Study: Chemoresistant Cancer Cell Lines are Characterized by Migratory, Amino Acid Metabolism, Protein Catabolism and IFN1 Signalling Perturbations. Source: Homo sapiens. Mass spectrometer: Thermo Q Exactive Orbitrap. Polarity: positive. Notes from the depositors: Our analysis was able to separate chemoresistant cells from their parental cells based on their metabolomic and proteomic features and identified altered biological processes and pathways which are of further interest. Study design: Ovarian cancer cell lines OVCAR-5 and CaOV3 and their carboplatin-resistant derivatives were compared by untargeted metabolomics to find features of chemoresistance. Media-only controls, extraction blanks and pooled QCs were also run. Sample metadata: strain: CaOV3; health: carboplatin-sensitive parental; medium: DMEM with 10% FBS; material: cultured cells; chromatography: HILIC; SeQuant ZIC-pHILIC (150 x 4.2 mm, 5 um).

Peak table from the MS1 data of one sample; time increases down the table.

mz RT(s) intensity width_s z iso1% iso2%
133.0608 765 4.8e6 13 - - -
332.1454 765 4.5e6 11 - - -
574.0944 765 4.3e6 12 1 21 -
155.0426 765 4.1e6 12 - - -
835.9012 765 2.0e6 12 - - -
271.0137 765 1.7e6 13 - - -
204.0871 765 1.5e6 15 - - -
198.0891 765 1.4e6 18 - - -
618.0579 765 1.4e6 9 - - -
681.5160 765 1.4e6 20 - - -
897.9011 765 1.2e6 7 - - -
919.8789 765 1.1e6 8 - - -
605.9384 765 1.1e6 11 - - -
514.0871 765 9.4e5 5 - - -
162.0896 766 5.7e6 7 - - -
393.1686 766 4.5e6 9 - - -
363.1552 766 3.2e6 8 - - -
205.1187 766 2.1e6 12 - - -
182.1032 766 2.0e6 17 - - -
104.0708 766 1.8e6 14 - - -
681.0466 766 1.8e6 9 - - -
372.0018 766 1.7e6 16 - - -
451.0821 766 1.6e6 11 - - -
765.0272 766 1.4e6 13 - - -
86.0965 766 1.1e6 23 - - -
273.0904 766 1.1e6 18 - - -
273.0116 766 1.1e6 10 - - -
645.9574 767 4.8e6 15 1 19 -
437.9736 767 4.2e6 15 - - -
596.0764 767 3.4e6 10 - - -
229.1182 767 3.0e6 26 - - -
288.0196 767 2.7e6 16 - - -
729.9379 767 2.6e6 20 - - -
304.1003 767 2.3e6 21 - - -
535.0659 767 2.2e6 9 - - -
121.0649 767 2.1e6 12 - - -
223.1079 767 2.0e6 16 - - -
91.0542 767 1.6e6 11 - - -
521.9559 767 1.2e6 18 - - -
212.0852 767 1.1e6 22 - - -
408.2480 767 1.0e6 11 - - -
192.0742 767 9.7e5 18 - - -
610.1748 767 9.6e5 5 - - -
415.9916 768 6.8e6 17 - - -
429.1013 768 5.9e6 11 1 22 -
171.0960 768 5.1e6 29 - - -
162.1399 768 3.7e6 12 - - -
561.9742 768 3.3e6 15 - - -
513.0840 768 3.2e6 12 - - -
345.1372 768 2.9e6 14 - - -
118.0653 768 2.8e6 14 - - -
285.0298 768 1.1e6 13 - - -
477.9929 769 5.6e6 14 - - -
244.0794 769 2.6e6 22 - - -
597.0669 769 2.1e6 12 - - -
107.0492 769 1.9e6 14 - - -
813.9206 769 1.9e6 16 - - -
388.0979 769 1.9e6 14 - - -
393.9842 769 1.4e6 18 - - -
619.0483 769 1.3e6 13 - - -
182.0949 770 3.4e6 15 - - -
192.1084 770 3.1e6 14 - - -
619.1218 770 1.7e6 9 - - -
459.9557 770 1.3e6 15 - - -
416.0668 770 4.8e6 12 - - -
668.0129 770 2.9e6 14 - - -
197.0898 770 2.8e6 19 - - -
438.0483 770 2.5e6 12 - - -
751.9941 770 2.4e6 13 - - -
597.1404 770 1.9e6 8 - - -
162.1696 770 1.8e6 5 - - -
182.1491 770 1.4e6 7 - - -
606.0128 770 1.3e6 14 - - -
544.0136 770 9.7e5 14 - - -
522.0313 771 2.1e6 11 - - -
162.0599 771 1.4e6 8 - - -
871.0646 771 9.7e5 5 - - -
540.1431 772 1.8e6 12 - - -
919.9588 772 1.0e6 12 - - -
406.1322 773 2.3e6 17 - - -
575.1584 773 1.7e6 11 - - -
372.1028 773 1.4e6 13 - - -
690.0691 773 1.1e6 10 - - -
188.0355 774 5.4e6 14 - - -
500.0495 774 4.5e6 14 1 26 -
478.0678 774 4.4e6 13 1 31 -
129.0548 774 4.2e6 15 - - -
584.1054 774 2.4e6 7 - - -
562.1243 774 1.9e6 8 - - -
402.1172 774 1.7e6 17 - - -
606.0880 774 1.5e6 11 - - -
133.1054 774 1.2e6 24 - - -
214.0147 775 3.7e6 14 - - -
584.0329 775 3.1e6 15 - - -
232.0558 775 2.6e6 14 - - -
443.0248 775 1.8e6 11 - - -
593.0538 775 1.6e6 9 - - -
184.0946 775 1.2e6 24 - - -
774.0509 775 1.1e6 10 - - -
858.0329 775 1.1e6 10 - - -
487.0155 776 4.3e6 10 - - -
654.9803 776 2.6e6 10 1 30 -
738.9607 776 2.3e6 11 1 27 -
505.1271 776 1.7e6 9 - - -
571.0719 776 1.6e6 9 - - -
549.0159 776 1.1e6 8 - - -
632.9969 776 9.8e5 12 - - -
275.0116 777 2.6e6 13 - - -
800.8855 777 2.2e6 16 - - -
549.0917 777 2.0e6 9 - - -
176.0611 777 1.9e6 18 - - -
822.9437 777 1.9e6 9 - - -
761.0175 777 1.4e6 6 - - -
358.9679 778 6.2e6 14 1 11 -
424.9391 778 4.7e6 14 1 13 -
465.0329 778 2.4e6 10 - - -
527.1093 778 1.9e6 8 - - -
147.0652 779 3.5e6 16 - - -
570.9970 779 3.1e6 10 - - -
385.1288 779 2.4e6 24 - - -
314.0847 779 2.0e6 16 - - -
464.9320 779 1.6e6 11 - - -
508.9974 779 1.6e6 9 - - -
592.9791 779 1.0e6 9 - - -
548.9408 779 6.9e6 14 1 12 -
464.9588 779 6.6e6 14 - - -
632.9234 779 4.9e6 14 - - -
486.9405 779 4.2e6 14 1 13 -
262.1285 779 3.4e6 14 - - -
508.9225 779 2.7e6 14 - - -
570.9256 779 2.6e6 13 - - -
654.9040 779 2.3e6 12 - - -
738.8871 779 2.0e6 11 - - -
884.8681 779 1.3e6 14 - - -
716.9040 780 3.7e6 14 1 12 -
822.8687 780 1.5e6 12 - - -
968.8524 780 1.2e6 13 - - -
906.8496 780 1.1e6 12 - - -
1052.8373 780 9.9e5 7 - - -
202.0688 781 2.8e6 23 - - -
530.9032 781 1.5e6 7 - - -
564.1975 782 3.5e6 15 - - -
274.0911 782 2.1e6 26 - - -
244.1293 782 1.0e6 12 - - -
156.0769 783 2.1e6 29 - - -
664.1166 783 1.5e6 11 - - -
343.1451 783 9.7e5 8 - - -
197.1035 784 2.0e6 14 - - -
243.1089 784 1.1e6 13 - - -
156.1021 785 1.9e6 17 - - -
173.0923 786 3.5e6 14 - - -
128.9704 786 1.5e6 19 - - -
128.9377 786 1.5e6 5 - - -
131.0817 786 1.1e6 15 - - -
145.0020 786 9.3e5 17 - - -
318.1296 787 3.0e6 18 1 15 -
194.8860 787 2.6e6 36 - - -
415.7765 787 2.2e6 35 - - -
350.1205 787 1.3e6 21 - - -
502.7114 787 1.1e6 8 - - -
236.9164 788 2.4e6 25 - - -
202.0826 788 1.2e6 15 - - -
298.0955 789 6.7e6 15 1 11 -
144.9938 789 1.3e6 24 - - -
504.7096 789 9.6e5 25 - - -
141.1137 789 1.1e6 25 - - -
283.8190 789 1.1e6 16 - - -
281.8208 789 9.5e5 14 - - -
411.0395 789 9.5e5 16 - - -
148.0969 790 5.4e6 19 - - -
192.8877 790 2.8e6 27 - - -
128.9350 790 1.4e6 4 - - -
322.1067 790 1.2e6 18 - - -
178.0863 791 1.4e6 50 - - -
328.8422 791 1.0e6 36 - - -
1094.7470 792 1.0e6 20 - - -
130.9665 793 3.5e6 35 - - -
411.7802 793 2.0e6 29 - - -
144.9730 793 1.1e6 14 - - -
291.0218 793 1.0e6 16 - - -
1242.7041 793 9.5e5 10 - - -
309.1293 794 4.8e6 27 - - -
455.3496 794 1.1e6 56 - - -
372.0102 794 1.0e6 11 - - -
147.9778 794 9.6e5 13 - - -
247.0578 795 1.5e6 12 - - -
269.0398 795 1.5e6 14 - - -
144.9703 795 1.1e6 14 - - -
143.0816 795 1.0e6 15 - - -
957.7837 796 1.1e6 12 - - -
885.2915 796 1.0e6 6 - - -
674.8376 798 2.2e6 23 - - -
128.9372 798 2.0e6 5 - - -
128.9666 798 1.7e6 5 - - -
937.7757 798 1.2e6 17 - - -
398.8851 798 9.7e5 36 - - -
873.8026 798 1.5e6 31 - - -
168.0769 798 1.5e6 28 - - -
895.7846 798 1.0e6 15 - - -
362.2414 799 4.0e6 26 2 41 -
